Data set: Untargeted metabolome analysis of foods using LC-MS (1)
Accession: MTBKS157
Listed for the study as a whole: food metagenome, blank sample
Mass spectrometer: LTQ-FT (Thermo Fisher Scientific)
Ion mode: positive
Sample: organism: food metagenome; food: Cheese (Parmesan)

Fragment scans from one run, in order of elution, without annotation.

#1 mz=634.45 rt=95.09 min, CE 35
≤ 5 %: 291.2647,335.2722,529.2674,573.2679 | 5–25 %: 491.2943 | > 25 %: 617.3189

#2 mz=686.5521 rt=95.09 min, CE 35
5–25 %: 313.2274,339.1398,381.4277,397.3599,425.1016,430.3863,437.3870,439.7115,457.8285,479.6910,493.7665,521.3218,522.4296,543.9153,561.4404,567.4279,570.7352 | > 25 %: 258.9627,355.2745,356.4329,409.4341,426.6624,545.5865,549.4722,565.6763,566.6578,637.5153,655.2785

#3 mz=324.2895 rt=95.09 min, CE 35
≤ 5 %: 212.1372 | > 25 %: 268.1467

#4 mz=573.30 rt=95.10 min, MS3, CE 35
≤ 5 %: 191.2254,209.1271,252.8213,273.3309,289.2453,315.3383,323.1351,343.1847,359.1407,429.0013,554.5284,555.3165 | 5–25 %: 176.9108,220.9756,235.1197,247.2075,255.1532,261.3586,265.0417,279.1283,317.3120,378.9440,403.2920,529.3188 | > 25 %: 291.2681,335.1787,447.3132,485.4314

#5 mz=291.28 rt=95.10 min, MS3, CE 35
≤ 5 %: 85.0863,165.1293,177.4399 | 5–25 %: 135.2003,146.9992 | > 25 %: 247.2339

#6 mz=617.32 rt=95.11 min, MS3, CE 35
5–25 %: 180.1323,193.2035,220.8731,262.5267,289.0132,291.8735,315.2321,341.2360,385.4928,403.4208,510.9509,526.4177,529.1753,608.6940 | > 25 %: 247.3445,291.0859,335.1860,359.2458,379.1968,447.2184,491.0764,573.1669,599.4118

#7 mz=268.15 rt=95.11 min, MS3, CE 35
> 25 %: 212.0975

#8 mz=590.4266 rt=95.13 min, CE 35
≤ 5 %: 291.3042,447.2938 | > 25 %: 573.3071

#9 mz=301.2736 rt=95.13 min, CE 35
5–25 %: 219.0549 | > 25 %: 128.8763,161.0286,179.0786,207.1382,259.0746,267.0387,272.9266,283.3350

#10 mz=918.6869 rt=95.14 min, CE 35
≤ 5 %: 361.3749,467.7169,491.3704,580.3561,581.4420,684.3129,813.7491,818.8163 | 5–25 %: 551.5539,594.4985,639.8066,655.5419,656.4184,738.6547,756.7333,779.7455,787.9817,901.1028 | > 25 %: 576.5266,900.4671

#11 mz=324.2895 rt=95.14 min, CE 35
≤ 5 %: 212.0716 | > 25 %: 268.1475

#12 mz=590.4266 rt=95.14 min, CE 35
≤ 5 %: 291.2904,447.2120 | > 25 %: 573.2831,574.3834

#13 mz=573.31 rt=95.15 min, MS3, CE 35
≤ 5 %: 189.0935,191.1403,193.1835,253.1823,255.1538,261.2500,264.7784,289.5330,554.9818 | 5–25 %: 165.0473,177.0439,217.2194,220.9996,235.0797,247.1390,273.2870,278.8894,297.0113,309.1373,317.1028,323.1101,359.1548,403.3844,485.3322 | > 25 %: 291.2073,335.1028,447.1735,529.2789

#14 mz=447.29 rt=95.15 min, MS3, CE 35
5–25 %: 264.7404 | > 25 %: 146.8585,165.1103,173.1594,177.0680,209.1450,221.1888,253.2082,309.1107,349.2642,403.0143

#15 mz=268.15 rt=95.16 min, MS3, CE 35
≤ 5 %: 252.0975 | > 25 %: 212.1404

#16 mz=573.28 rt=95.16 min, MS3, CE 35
≤ 5 %: 165.0352,191.0449,193.1304,211.3114,219.1631,253.0560,265.1149,323.2660,341.2509,554.9962 | 5–25 %: 177.0170,209.0707,221.2507,235.1229,247.1418,255.1415,279.0383,289.2919,309.2595,317.3239,359.1817,379.1092,403.0933,485.2924,529.3598 | > 25 %: 291.2775,335.1307,447.2659

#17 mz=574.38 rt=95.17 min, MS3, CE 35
≤ 5 %: 248.1891,254.6760,289.3235,403.3552,467.4033,499.8616 | 5–25 %: 176.9030,209.1724,235.0857,255.3613,256.1974,265.2665,308.9067,317.1088,323.0262,335.2525,336.1872,343.2621,359.2151,379.2442,448.2006,485.2575,486.4095,529.2165,530.2480 | > 25 %: 291.2741,292.2823,447.3056

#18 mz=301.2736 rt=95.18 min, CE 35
5–25 %: 145.1741,157.0173,186.9362,215.1109,217.1939,227.0263,269.1015,282.9156 | > 25 %: 255.1622

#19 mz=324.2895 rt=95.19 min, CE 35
5–25 %: 283.2570 | > 25 %: 268.2524

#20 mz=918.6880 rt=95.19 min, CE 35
≤ 5 %: 463.6638,552.8762,641.8192,906.8282 | 5–25 %: 264.1503,537.4048,541.0052,551.8110,558.8547,569.4558,595.1909,605.6163,612.6440,639.7815,655.8190,656.5754,682.1343,744.8416,818.6707,881.9427,886.2608 | > 25 %: 576.5897,594.3951,900.1451,900.7747

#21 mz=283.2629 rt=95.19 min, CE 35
≤ 5 %: 158.1385,172.1836,185.9619,214.1696,228.1548,241.8755 | 5–25 %: 200.1255,248.2812 | > 25 %: 266.2226

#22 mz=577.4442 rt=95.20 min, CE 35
≤ 5 %: 299.2017,355.2327,386.1711,462.1278,501.2487,561.6710 | 5–25 %: 321.2211,327.3314,377.4084,383.3993,411.4503,433.4066,559.6942 | > 25 %: 349.2844,405.3586,439.4073,461.4023

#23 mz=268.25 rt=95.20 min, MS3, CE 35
≤ 5 %: 183.6260 | 5–25 %: 252.2010 | > 25 %: 212.0607

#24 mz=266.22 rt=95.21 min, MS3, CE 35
≤ 5 %: 149.0327,149.8910,152.1459,192.2302 | 5–25 %: 151.2879,178.0728 | > 25 %: 248.2803

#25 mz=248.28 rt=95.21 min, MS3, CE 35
5–25 %: 81.0608,81.9383,97.9335,107.3798,109.9183,121.1432,135.1878,137.2614,151.0447,152.1305,166.9721,192.0516 | > 25 %: 122.2557,136.1554,149.1282,150.2161,163.1385,164.1281,177.2234,206.2597

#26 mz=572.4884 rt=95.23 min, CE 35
≤ 5 %: 467.3474 | 5–25 %: 299.3021,355.3932,411.3704 | > 25 %: 327.3463,383.3525,439.3958

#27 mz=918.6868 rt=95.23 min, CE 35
5–25 %: 464.3449,536.9606,587.5850,813.7220,816.0668,818.8080,841.2958 | > 25 %: 576.6127,900.5768

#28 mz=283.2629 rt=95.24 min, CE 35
≤ 5 %: 156.9524,172.0145,185.9522,199.0561,213.1159 | 5–25 %: 200.1620,214.0569,228.0141,248.2244 | > 25 %: 266.2406

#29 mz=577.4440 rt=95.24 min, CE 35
≤ 5 %: 355.3243,531.4097,559.0529 | 5–25 %: 299.3081,321.1428,325.3517,327.3724,377.2684,383.3813,411.4243,433.3344 | > 25 %: 349.2289,405.3495,439.4390,461.3643

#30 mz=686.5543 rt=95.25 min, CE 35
5–25 %: 291.2945,330.0001,384.3088,412.7014,423.4808,425.1773,434.4016,443.6852,457.3253,496.2348,551.3215,563.9105,581.0112,583.4139,610.9351,658.3082,669.3356 | > 25 %: 355.3007,383.3719,409.4234,497.4844,521.3638,545.4332,549.5383,566.2188,567.7694,637.2885,668.6430

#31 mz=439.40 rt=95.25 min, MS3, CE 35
≤ 5 %: 150.9039 | 5–25 %: 126.5183,137.1269,165.2758,183.0704,193.3513,237.7860,239.1401,285.2072 | > 25 %: 155.0037,211.1052

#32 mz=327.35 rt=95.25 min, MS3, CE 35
≤ 5 %: 229.3845 | 5–25 %: 94.9954,98.2918,98.9372,137.0496 | > 25 %: 154.9546

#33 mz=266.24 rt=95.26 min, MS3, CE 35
≤ 5 %: 79.5992,97.7923,109.1053,166.8912,195.9738 | 5–25 %: 152.1895,164.0215 | > 25 %: 248.2042

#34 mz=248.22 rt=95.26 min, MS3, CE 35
5–25 %: 80.1214,136.9583 | > 25 %: 121.0151,136.0175,163.9884,176.9555,177.8812,192.3514

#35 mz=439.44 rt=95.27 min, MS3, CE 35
5–25 %: 334.2648 | > 25 %: 155.1686,211.1171,239.0088,421.7383

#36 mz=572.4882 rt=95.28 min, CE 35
5–25 %: 299.3361,355.3741,411.4818 | > 25 %: 327.3737,383.3804,439.3748

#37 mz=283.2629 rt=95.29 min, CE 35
≤ 5 %: 171.9926,186.2035,200.1882,213.2456,214.1822,228.2372,242.0427 | 5–25 %: 248.2788 | > 25 %: 266.2503

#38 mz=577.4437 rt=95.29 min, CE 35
≤ 5 %: 286.3268,299.2768,307.1647,440.3141,517.5531 | 5–25 %: 325.2816,327.3317,377.2589,383.2999,433.3066,438.9955 | > 25 %: 321.3152,349.3153,405.2651,461.3660

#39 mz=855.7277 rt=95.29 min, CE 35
5–25 %: 419.2111,537.3605,559.6962,639.7328,735.1419,740.7062,792.3522,810.7589 | > 25 %: 452.0667,565.3970,619.7220,633.5204,656.1219,679.1899,690.9282,694.8160,739.9473,766.5700,781.2304,823.4915,837.2204,838.2281

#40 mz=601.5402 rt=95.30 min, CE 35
5–25 %: 190.9276,345.8688,350.3937,383.3714,410.2106,439.4487,460.3240,468.5591,496.2136,517.2407 | > 25 %: 199.2511,283.0759,300.2634,302.2834,344.9897,357.2992,411.6746,429.2586,466.4194,467.6689,503.4230,504.9416,513.7751,583.4000,584.0452

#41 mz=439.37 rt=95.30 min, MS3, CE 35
5–25 %: 137.0067,151.1578,153.8084,221.0461,284.9782 | > 25 %: 155.0234,183.0088,210.9630,239.1951

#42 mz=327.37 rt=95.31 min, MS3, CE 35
≤ 5 %: 117.0904 | 5–25 %: 109.2013,137.0916,242.4652 | > 25 %: 98.8973,155.0143

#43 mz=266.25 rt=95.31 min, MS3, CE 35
≤ 5 %: 96.0918,151.2086,165.7619,177.0087,177.9187,191.2769 | 5–25 %: 139.0491,150.0823,163.3008,184.2286,224.4207 | > 25 %: 248.3101

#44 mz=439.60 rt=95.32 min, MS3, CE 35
≤ 5 %: 183.0731 | 5–25 %: 151.0190,213.5030 | > 25 %: 154.9195,211.0700

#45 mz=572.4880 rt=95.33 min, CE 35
≤ 5 %: 467.5277 | 5–25 %: 299.3453,355.3821,411.4612 | > 25 %: 327.2711,383.4047,439.4799

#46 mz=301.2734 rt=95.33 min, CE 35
> 25 %: 232.9070,242.1497,259.0138,259.9460,274.3344,275.3105,284.3322

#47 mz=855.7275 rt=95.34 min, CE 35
5–25 %: 292.2504,341.6503,549.3293,555.4629,574.4023,579.2112,673.3655,683.2969,688.7856,711.1730,723.1266,726.7620,794.4885,809.0314,823.6169,838.6058 | > 25 %: 811.8360,837.6739

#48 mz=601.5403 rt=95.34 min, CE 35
5–25 %: 299.2852,306.3563,320.6702,327.3774,328.2463,382.3380,410.4077,411.4836,413.3540,422.0740,447.5281,465.4845,483.4499,485.5031,526.2855,539.0175,542.7715,555.5323,584.4610 | > 25 %: 283.1984,300.2353,329.2763,439.0000,439.7112,466.7632,467.5723,468.5436,583.3174

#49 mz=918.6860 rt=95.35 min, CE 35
5–25 %: 551.8071,593.5818,595.0435,631.7628,789.5500,816.8296,854.8893,864.8851 | > 25 %: 576.5604,577.3188,641.6061,901.5839

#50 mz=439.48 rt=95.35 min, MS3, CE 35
≤ 5 %: 213.3820,267.0546 | 5–25 %: 126.9512,165.1792,183.0617,193.2424,239.0514 | > 25 %: 137.0155,155.0636,211.0411

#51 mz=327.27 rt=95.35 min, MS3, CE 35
5–25 %: 94.9595,98.8594,136.9913 | > 25 %: 155.0004
